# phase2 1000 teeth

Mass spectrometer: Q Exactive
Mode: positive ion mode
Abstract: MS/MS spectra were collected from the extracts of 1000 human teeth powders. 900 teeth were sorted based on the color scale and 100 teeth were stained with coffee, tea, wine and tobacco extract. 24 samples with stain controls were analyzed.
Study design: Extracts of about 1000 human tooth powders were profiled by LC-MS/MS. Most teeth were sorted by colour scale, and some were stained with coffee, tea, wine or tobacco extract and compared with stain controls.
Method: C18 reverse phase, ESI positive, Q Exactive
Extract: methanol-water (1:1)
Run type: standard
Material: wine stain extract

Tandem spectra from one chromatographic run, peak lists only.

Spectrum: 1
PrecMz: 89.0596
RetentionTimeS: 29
peak_mz: [87.0039, 89.0597]
ab: [999, 919]

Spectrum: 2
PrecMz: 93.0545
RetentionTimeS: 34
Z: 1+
peak_mz: [75.0442, 91.0543, 93.0544]
ab: [999, 38, 142]

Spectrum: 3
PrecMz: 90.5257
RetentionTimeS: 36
peak_mz: [79.0179, 88.0231]
ab: [999, 460]

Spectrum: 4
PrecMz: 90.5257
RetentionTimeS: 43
peak_mz: [79.0180, 88.0231]
ab: [999, 487]

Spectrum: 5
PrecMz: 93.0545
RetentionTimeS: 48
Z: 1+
peak_mz: [75.0099, 75.0442, 84.0151, 91.0542, 93.0544]
ab: [38, 999, 39, 70, 164]

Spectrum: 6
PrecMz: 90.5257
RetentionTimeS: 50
peak_mz: [79.0179, 88.0231]
ab: [999, 481]

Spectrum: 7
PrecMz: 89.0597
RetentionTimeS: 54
peak_mz: [87.0041, 89.0599]
ab: [816, 999]

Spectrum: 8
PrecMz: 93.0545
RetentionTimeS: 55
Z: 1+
peak_mz: [75.0442, 79.6315, 86.2442, 93.0544]
ab: [999, 41, 40, 212]

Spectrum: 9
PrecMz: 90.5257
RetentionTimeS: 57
peak_mz: [79.0180, 88.0231]
ab: [999, 525]

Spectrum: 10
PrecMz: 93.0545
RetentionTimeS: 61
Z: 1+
peak_mz: [75.0443, 84.0148, 91.0542]
ab: [999, 63, 54]

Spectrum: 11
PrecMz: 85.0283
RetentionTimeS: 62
peak_mz: [84.9597, 85.0284, 85.0647, 85.0761]
ab: [375, 999, 68, 23]

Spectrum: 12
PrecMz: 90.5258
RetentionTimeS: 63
peak_mz: [79.0180, 88.0231]
ab: [999, 624]
